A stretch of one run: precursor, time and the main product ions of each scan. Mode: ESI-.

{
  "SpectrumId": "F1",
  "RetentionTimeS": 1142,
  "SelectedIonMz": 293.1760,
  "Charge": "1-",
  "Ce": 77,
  "productMz": [71.0141,96.9602,192.1158,193.1595,220.1470,221.1549,236.0751,236.1056,293.1790],
  "rel_int": [5,4,6,3,50,100,3,74,7]
}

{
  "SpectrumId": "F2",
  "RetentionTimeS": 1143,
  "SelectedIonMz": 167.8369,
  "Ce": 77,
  "productMz": [60.6168,66.8606,67.4438,74.6983,81.2648,95.4795,106.2618,132.8681,167.8371],
  "rel_int": [8,8,7,8,8,9,8,100,16]
}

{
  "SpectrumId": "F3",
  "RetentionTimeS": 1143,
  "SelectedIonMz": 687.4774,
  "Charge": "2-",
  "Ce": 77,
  "productMz": [152.9951,253.2177,254.2201,255.2329,281.2491,1138.8502],
  "rel_int": [29,87,24,100,79,24]
}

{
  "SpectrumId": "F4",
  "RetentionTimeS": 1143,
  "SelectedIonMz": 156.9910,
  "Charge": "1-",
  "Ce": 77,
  "productMz": [48.8780,59.0140,60.2103,130.0410,144.6008,145.7702],
  "rel_int": [24,100,24,33,24,26]
}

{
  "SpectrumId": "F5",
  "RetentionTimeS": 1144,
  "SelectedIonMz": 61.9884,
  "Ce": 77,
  "productMz": [45.9935,61.9885],
  "rel_int": [6,100]
}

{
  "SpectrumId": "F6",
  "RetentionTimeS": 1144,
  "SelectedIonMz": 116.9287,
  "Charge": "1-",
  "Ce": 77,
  "productMz": [51.0070,69.6487,76.2889,99.9260,105.5475,116.9288],
  "rel_int": [1,1,1,32,1,100]
}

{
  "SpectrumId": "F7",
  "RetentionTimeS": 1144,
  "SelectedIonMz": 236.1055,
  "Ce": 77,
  "productMz": [116.9286,177.0929,185.1103,192.1156,236.1066],
  "rel_int": [54,84,41,79,100]
}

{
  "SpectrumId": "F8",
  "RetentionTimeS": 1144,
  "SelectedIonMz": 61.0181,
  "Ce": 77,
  "productMz": [60.9933,61.0181],
  "rel_int": [1,100]
}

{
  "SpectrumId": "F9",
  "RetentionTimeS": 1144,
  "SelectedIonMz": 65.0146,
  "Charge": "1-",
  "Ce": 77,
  "productMz": [47.3332,65.0146],
  "rel_int": [1,100]
}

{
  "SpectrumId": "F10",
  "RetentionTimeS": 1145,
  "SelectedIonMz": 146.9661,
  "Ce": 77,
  "productMz": [44.9443,45.9936,61.9884,76.9021,110.9358],
  "rel_int": [3,4,100,4,4]
}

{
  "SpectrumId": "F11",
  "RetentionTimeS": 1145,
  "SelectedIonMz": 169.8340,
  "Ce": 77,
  "productMz": [101.9098,110.0029,132.8681,134.8655,169.8354],
  "rel_int": [9,8,35,100,14]
}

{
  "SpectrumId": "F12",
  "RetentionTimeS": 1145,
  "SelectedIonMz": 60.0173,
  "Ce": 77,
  "productMz": [59.9855,60.0173],
  "rel_int": [1,100]
}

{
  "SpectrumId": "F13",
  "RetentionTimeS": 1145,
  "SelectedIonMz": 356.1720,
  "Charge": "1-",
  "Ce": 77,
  "productMz": [59.6048,79.9987,80.0375,116.6748,184.9777,191.6362,306.6580],
  "rel_int": [100,94,94,85,93,96,94]
}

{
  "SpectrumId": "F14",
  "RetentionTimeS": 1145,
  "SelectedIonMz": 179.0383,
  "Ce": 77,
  "productMz": [40.9842,45.0512,48.0287,50.0153,51.0156,52.0727,63.0289,73.9027,78.9351,81.9021,83.0125,83.8778,118.9280,120.0583,124.9881,140.8539,175.1112],
  "rel_int": [78,73,75,92,100,90,75,77,86,96,79,74,88,75,83,75,76]
}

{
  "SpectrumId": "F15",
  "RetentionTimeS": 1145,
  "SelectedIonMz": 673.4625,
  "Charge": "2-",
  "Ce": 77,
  "productMz": [141.7491,253.2179,255.2341,367.1609],
  "rel_int": [25,100,60,28]
}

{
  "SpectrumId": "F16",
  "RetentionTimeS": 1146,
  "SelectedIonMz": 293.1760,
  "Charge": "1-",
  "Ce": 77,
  "productMz": [71.0142,96.9604,192.1161,220.1470,221.1548,236.1055,274.8823,293.1787],
  "rel_int": [6,4,5,45,100,68,3,7]
}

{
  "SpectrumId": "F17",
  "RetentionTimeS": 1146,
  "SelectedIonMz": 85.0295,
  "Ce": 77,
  "productMz": [64.6216,85.0298],
  "rel_int": [36,100]
}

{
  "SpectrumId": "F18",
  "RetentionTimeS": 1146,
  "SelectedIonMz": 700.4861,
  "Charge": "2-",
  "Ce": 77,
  "productMz": [152.9966,206.7850,215.2670,253.2171,255.2320,281.2472,282.2512,284.2257,418.1364,588.2076,1307.8856],
  "rel_int": [21,13,13,34,62,100,19,14,17,13,14]
}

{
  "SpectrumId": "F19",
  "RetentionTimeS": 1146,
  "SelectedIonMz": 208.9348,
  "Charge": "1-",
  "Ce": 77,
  "productMz": [55.2118,87.1487,92.7957],
  "rel_int": [93,100,91]
}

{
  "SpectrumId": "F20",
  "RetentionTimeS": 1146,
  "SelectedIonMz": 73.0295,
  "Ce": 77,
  "productMz": [61.5165,73.0296],
  "rel_int": [3,100]
}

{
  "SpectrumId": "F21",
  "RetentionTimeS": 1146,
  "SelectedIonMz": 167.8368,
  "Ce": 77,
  "productMz": [41.9267,50.1902,53.4805,61.3288,118.5849,132.8679,149.5876,165.2980,167.8372],
  "rel_int": [8,8,8,8,9,100,8,9,10]
}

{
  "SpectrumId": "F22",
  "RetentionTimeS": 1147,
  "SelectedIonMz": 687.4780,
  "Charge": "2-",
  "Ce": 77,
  "productMz": [199.0760,240.2918,253.2187,255.2335,281.2482,490.9323,731.6276,1105.9149,1201.9154],
  "rel_int": [16,22,84,100,77,17,19,20,19]
}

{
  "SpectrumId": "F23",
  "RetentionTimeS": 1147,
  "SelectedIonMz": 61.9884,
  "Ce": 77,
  "productMz": [45.9935,61.9885],
  "rel_int": [7,100]
}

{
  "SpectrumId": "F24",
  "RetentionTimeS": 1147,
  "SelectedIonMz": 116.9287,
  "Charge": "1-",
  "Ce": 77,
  "productMz": [43.0189,90.0100,99.9260,116.9287],
  "rel_int": [2,3,37,100]
}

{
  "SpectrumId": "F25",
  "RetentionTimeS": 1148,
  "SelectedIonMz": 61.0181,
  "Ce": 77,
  "productMz": [60.9934,61.0182],
  "rel_int": [2,100]
}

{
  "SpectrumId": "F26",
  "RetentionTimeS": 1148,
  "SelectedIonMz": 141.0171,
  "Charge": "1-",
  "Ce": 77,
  "productMz": [59.0139,113.0704],
  "rel_int": [100,4]
}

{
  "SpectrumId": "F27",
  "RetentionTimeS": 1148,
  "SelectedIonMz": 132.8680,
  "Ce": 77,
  "productMz": [65.0148,106.0416,125.1370,132.8682],
  "rel_int": [17,15,9,100]
}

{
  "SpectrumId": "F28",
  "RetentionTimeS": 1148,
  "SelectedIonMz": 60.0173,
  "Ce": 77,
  "productMz": [59.9855,60.0173],
  "rel_int": [1,100]
}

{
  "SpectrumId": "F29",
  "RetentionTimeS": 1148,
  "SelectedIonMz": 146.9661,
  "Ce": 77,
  "productMz": [60.0379,61.9884,66.8580,95.3473,102.3707],
  "rel_int": [3,100,3,3,3]
}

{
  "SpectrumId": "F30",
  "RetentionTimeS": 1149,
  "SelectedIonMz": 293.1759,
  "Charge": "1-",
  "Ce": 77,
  "productMz": [71.0141,96.9605,192.1158,220.1470,221.1548,236.1056,293.1794],
  "rel_int": [5,4,6,50,100,70,5]
}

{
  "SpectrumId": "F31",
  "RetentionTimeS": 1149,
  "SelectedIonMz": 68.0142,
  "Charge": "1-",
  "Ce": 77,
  "productMz": [50.0037,68.0143],
  "rel_int": [53,100]
}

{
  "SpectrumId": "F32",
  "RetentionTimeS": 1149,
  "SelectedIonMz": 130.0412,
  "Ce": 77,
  "productMz": [70.9483,99.8714,130.0415],
  "rel_int": [49,52,100]
}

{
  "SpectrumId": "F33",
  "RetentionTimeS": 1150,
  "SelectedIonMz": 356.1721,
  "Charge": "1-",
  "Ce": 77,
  "productMz": [115.0970,139.2570,208.3182,337.2938],
  "rel_int": [90,100,99,98]
}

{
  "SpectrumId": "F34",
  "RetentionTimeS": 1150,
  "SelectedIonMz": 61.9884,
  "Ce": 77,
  "productMz": [45.9935,61.9884],
  "rel_int": [7,100]
}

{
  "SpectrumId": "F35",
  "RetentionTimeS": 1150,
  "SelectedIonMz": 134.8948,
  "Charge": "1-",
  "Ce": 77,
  "productMz": [99.9261,128.1142,134.8949],
  "rel_int": [13,3,100]
}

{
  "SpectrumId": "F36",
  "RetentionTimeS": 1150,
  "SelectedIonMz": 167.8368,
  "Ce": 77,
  "productMz": [45.0030,113.9877,132.8680,167.8370],
  "rel_int": [8,7,100,12]
}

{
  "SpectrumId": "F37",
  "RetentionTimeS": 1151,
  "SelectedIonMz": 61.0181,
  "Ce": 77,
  "productMz": [60.9932,61.0182],
  "rel_int": [2,100]
}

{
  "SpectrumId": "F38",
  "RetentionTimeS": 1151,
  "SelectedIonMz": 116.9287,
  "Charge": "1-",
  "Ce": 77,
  "productMz": [59.9088,99.9259,102.0383,116.9288],
  "rel_int": [1,37,1,100]
}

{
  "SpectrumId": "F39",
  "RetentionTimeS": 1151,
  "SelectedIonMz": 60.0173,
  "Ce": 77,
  "productMz": [59.9855,60.0173],
  "rel_int": [1,100]
}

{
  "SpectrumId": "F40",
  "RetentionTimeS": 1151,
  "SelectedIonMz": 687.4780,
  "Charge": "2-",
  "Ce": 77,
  "productMz": [152.9958,193.9437,253.2170,255.2333,281.2492,1024.0848],
  "rel_int": [21,15,69,100,40,14]
}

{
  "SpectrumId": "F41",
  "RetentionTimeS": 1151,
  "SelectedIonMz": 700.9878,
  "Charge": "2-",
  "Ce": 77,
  "productMz": [152.9962,210.3132,233.8953,253.2174,255.2327,281.2478,282.2531,1393.4663],
  "rel_int": [26,11,11,45,42,100,14,14]
}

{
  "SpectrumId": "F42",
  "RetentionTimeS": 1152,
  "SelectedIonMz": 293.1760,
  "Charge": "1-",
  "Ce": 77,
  "productMz": [71.0142,96.9602,192.1163,220.1470,221.1549,236.1056,293.1791],
  "rel_int": [7,5,9,49,100,69,5]
}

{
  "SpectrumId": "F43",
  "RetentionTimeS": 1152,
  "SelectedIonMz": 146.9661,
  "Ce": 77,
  "productMz": [43.3696,61.9884,65.6905,72.5284,75.2846,94.2303],
  "rel_int": [4,100,3,3,3,3]
}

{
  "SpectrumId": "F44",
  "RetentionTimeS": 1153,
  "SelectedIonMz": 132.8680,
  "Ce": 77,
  "productMz": [65.0147,92.0262,106.0418,132.8681],
  "rel_int": [17,7,15,100]
}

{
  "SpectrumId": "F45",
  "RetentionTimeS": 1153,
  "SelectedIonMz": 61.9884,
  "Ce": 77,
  "productMz": [45.9935,61.9884],
  "rel_int": [9,100]
}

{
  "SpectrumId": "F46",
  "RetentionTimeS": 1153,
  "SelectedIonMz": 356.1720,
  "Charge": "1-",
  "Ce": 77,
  "productMz": [82.9625,108.0796,129.1107,156.1779,164.1404,231.2725],
  "rel_int": [84,100,89,100,91,88]
}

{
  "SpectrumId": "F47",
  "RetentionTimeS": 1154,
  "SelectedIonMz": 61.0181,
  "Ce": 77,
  "productMz": [60.9932,61.0181],
  "rel_int": [2,100]
}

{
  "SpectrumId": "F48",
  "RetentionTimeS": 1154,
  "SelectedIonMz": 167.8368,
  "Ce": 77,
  "productMz": [43.1684,54.7320,69.9144,70.3751,132.8682,142.3684],
  "rel_int": [10,9,10,10,100,9]
}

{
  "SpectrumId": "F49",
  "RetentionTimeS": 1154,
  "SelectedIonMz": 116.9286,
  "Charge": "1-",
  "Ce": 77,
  "productMz": [50.0452,63.8982,99.9259,102.1139,116.9287],
  "rel_int": [1,1,29,1,100]
}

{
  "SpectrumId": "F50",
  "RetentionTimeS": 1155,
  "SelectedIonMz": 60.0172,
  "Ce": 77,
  "productMz": [59.9855,60.0173],
  "rel_int": [1,100]
}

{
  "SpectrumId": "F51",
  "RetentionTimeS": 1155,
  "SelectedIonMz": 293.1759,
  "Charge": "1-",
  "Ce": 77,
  "productMz": [71.0142,96.9605,192.1157,193.1604,218.0943,220.1470,221.1549,236.1056,293.1789],
  "rel_int": [7,5,8,3,3,50,100,66,5]
}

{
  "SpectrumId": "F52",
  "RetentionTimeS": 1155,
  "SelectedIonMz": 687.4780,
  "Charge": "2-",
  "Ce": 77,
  "productMz": [152.9966,253.2176,255.2320,281.2477,393.0039,427.7808,498.2449],
  "rel_int": [41,87,100,96,21,19,22]
}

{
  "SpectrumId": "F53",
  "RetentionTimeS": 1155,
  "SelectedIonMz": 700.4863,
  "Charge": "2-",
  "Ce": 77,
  "productMz": [153.4345,206.6765,253.2182,255.2332,281.2487,491.8090],
  "rel_int": [21,26,75,50,100,25]
}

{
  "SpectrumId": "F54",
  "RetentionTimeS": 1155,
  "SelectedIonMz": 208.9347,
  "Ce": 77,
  "productMz": [57.4334,98.6702,107.0561,112.9716,133.0663,171.6940],
  "rel_int": [97,87,87,100,85,88]
}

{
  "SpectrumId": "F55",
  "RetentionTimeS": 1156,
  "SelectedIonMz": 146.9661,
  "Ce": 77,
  "productMz": [45.9935,56.1563,61.9885,67.2278,67.3709,124.0321],
  "rel_int": [5,4,100,4,3,3]
}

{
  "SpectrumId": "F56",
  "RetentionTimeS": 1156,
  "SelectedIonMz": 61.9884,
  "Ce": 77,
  "productMz": [45.9935,61.9885],
  "rel_int": [7,100]
}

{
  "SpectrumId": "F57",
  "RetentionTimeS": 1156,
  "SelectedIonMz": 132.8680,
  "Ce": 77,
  "productMz": [65.0144,106.0410,132.8682],
  "rel_int": [16,9,100]
}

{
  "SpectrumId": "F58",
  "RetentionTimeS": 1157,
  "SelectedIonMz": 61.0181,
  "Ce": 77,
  "productMz": [60.9934,61.0181],
  "rel_int": [2,100]
}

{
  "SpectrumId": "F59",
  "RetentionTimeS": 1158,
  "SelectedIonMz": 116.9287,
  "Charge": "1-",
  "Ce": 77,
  "productMz": [63.9672,90.0098,99.9259,116.9286],
  "rel_int": [2,2,37,100]
}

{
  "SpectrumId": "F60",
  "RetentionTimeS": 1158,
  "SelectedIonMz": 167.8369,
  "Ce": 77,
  "productMz": [58.9920,112.0952,132.8681,167.8363],
  "rel_int": [7,7,100,9]
}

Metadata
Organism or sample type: Escherichia coli
Acquired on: Thermo Orbitrap Exploris 240
Sample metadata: strain: clinical isolate; material: bacterial cell pellet; treatment: untreated growth control; time: 0 h
Dataset: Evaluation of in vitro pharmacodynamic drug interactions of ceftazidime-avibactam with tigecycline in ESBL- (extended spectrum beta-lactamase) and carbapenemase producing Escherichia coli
